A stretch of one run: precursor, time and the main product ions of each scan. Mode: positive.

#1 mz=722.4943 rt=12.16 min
    327.075: 11%
    439.205: 18%
    495.266: 32%
    551.330: 18%
    607.388: 28%
    608.385: 9%
    663.453: 52%
    664.458: 25%
    685.436: 100%
    686.434: 30%

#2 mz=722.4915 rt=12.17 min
    439.203: 20%
    495.266: 32%
    551.326: 21%
    552.333: 11%
    607.394: 33%
    608.389: 12%
    663.451: 49%
    664.453: 19%
    685.433: 100%
    686.444: 40%

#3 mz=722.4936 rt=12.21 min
    383.140: 11%
    439.207: 20%
    495.267: 26%
    496.270: 10%
    551.328: 19%
    607.390: 23%
    663.456: 36%
    664.464: 17%
    685.434: 100%
    686.439: 29%

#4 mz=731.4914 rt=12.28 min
    184.074: 9%
    686.440: 30%
    687.440: 44%
    688.443: 12%
    727.480: 33%
    727.975: 100%
    728.472: 41%
    728.978: 22%
    729.489: 10%
    731.491: 16%

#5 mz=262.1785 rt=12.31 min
    189.091: 100%
    190.090: 38%
    233.903: 48%
    238.865: 27%
    241.044: 56%
    246.156: 33%

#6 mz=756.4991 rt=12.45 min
    87.042: 17%
    108.086: 2%
    115.074: 2%
    121.102: 3%
    184.072: 22%
    733.480: 4%
    733.993: 3%
    754.018: 33%
    754.522: 32%
    756.496: 100%

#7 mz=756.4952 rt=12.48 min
    87.043: 16%
    184.071: 20%
    185.075: 4%
    203.125: 3%
    733.501: 7%
    733.991: 7%
    735.001: 4%
    754.012: 33%
    754.513: 28%
    756.494: 100%

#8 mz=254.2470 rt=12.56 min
    100.075: 8%
    139.075: 9%
    172.099: 22%
    212.238: 21%
    232.835: 7%
    254.245: 100%

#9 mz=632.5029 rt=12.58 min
    151.073: 8%
    202.123: 14%
    293.141: 10%
    350.176: 11%
    355.261: 9%
    616.471: 100%
    617.472: 45%
    618.482: 10%
    630.477: 11%
    632.501: 94%

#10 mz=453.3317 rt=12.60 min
    187.034: 100%
    188.040: 27%
    192.067: 13%
    205.195: 18%
    249.108: 13%
    319.237: 13%
    371.320: 13%
    393.167: 22%
    413.286: 13%
    453.335: 85%

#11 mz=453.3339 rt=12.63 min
    133.104: 13%
    155.012: 11%
    187.037: 60%
    188.042: 12%
    189.039: 18%
    286.831: 15%
    299.244: 15%
    322.807: 11%
    451.236: 14%
    453.332: 100%

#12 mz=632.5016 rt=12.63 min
    164.070: 11%
    177.111: 8%
    202.123: 8%
    295.121: 7%
    338.171: 10%
    350.175: 16%
    616.474: 100%
    617.475: 72%
    630.502: 11%
    632.503: 80%

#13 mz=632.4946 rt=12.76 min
    164.075: 5%
    217.143: 5%
    336.161: 7%
    350.174: 12%
    366.200: 4%
    616.470: 100%
    617.477: 46%
    618.470: 11%
    630.502: 7%
    632.503: 49%

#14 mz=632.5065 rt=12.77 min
    151.077: 8%
    336.158: 12%
    338.176: 7%
    350.174: 19%
    351.181: 8%
    616.467: 100%
    617.474: 47%
    618.468: 16%
    630.486: 7%
    632.501: 79%

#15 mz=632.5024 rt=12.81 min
    151.073: 5%
    164.072: 6%
    202.123: 9%
    322.142: 5%
    350.177: 10%
    616.472: 100%
    617.476: 46%
    618.484: 11%
    630.495: 10%
    632.505: 44%

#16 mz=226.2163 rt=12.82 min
    102.953: 12%
    117.960: 10%
    117.982: 11%
    120.062: 22%
    127.975: 16%
    143.957: 11%
    145.949: 12%
    161.969: 28%
    179.976: 12%
    226.215: 100%

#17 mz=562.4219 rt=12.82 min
    174.091: 20%
    202.864: 12%
    294.115: 18%
    308.117: 27%
    355.744: 12%
    559.282: 12%
    559.372: 43%
    560.388: 27%
    560.516: 15%
    562.423: 100%

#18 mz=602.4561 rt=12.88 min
    204.104: 11%
    322.141: 11%
    323.150: 9%
    348.157: 14%
    390.201: 11%
    460.276: 11%
    516.346: 12%
    599.438: 8%
    600.437: 9%
    602.459: 100%

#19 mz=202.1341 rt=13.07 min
    89.978: 7%
    113.036: 12%
    120.057: 100%
    133.974: 9%
    142.155: 5%
    143.160: 7%
    144.066: 12%
    173.090: 7%
    177.982: 7%
    179.976: 7%

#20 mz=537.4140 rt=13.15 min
    123.040: 2%
    137.055: 2%
    262.254: 5%
    282.275: 18%
    283.281: 5%
    299.303: 3%
    439.064: 2%
    517.226: 2%
    535.319: 4%
    537.412: 100%

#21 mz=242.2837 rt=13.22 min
    85.099: 8%
    111.102: 8%
    142.158: 10%
    179.980: 12%
    220.879: 7%
    230.871: 5%
    242.281: 100%

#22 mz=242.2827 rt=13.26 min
    82.944: 7%
    97.044: 8%
    111.116: 5%
    184.105: 12%
    184.210: 6%
    198.216: 9%
    219.903: 13%
    233.908: 15%
    242.286: 100%

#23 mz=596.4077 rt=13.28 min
    204.100: 61%
    205.101: 9%
    323.152: 16%
    324.157: 10%
    348.155: 11%
    349.164: 14%
    362.172: 12%
    391.206: 8%
    512.316: 18%
    596.408: 100%

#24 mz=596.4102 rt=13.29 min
    173.079: 13%
    187.092: 15%
    204.099: 58%
    322.151: 12%
    323.146: 48%
    348.159: 38%
    376.197: 12%
    512.316: 68%
    513.313: 15%
    596.408: 100%

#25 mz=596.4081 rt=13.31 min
    204.099: 29%
    310.304: 11%
    311.304: 17%
    322.139: 23%
    323.144: 11%
    335.149: 10%
    348.146: 13%
    351.174: 12%
    551.436: 10%
    596.407: 100%

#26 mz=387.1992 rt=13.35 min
    195.104: 10%
    205.157: 12%
    254.092: 15%
    329.053: 10%
    341.198: 18%
    384.278: 11%
    385.183: 36%
    385.256: 38%
    385.289: 38%
    387.201: 100%

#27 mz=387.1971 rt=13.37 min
    101.071: 8%
    113.059: 9%
    124.040: 8%
    197.090: 7%
    233.189: 8%
    303.226: 7%
    355.143: 9%
    385.176: 12%
    385.258: 87%
    387.197: 100%

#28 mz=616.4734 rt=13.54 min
    87.043: 3%
    149.094: 6%
    216.140: 3%
    362.174: 4%
    405.228: 6%
    460.289: 3%
    461.289: 3%
    488.317: 3%
    530.362: 3%
    616.471: 100%

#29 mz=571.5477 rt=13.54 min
    266.284: 49%
    267.284: 11%
    284.293: 66%
    298.310: 21%
    326.307: 17%
    534.528: 36%
    552.534: 100%
    553.536: 28%
    568.519: 15%
    571.548: 87%

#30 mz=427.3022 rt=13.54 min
    163.112: 9%
    165.087: 21%
    192.979: 11%
    203.143: 9%
    205.115: 11%
    233.129: 10%
    425.176: 17%
    425.213: 14%
    425.283: 13%
    427.303: 100%

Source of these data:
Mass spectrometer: maXis
Run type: pooled QC
Project: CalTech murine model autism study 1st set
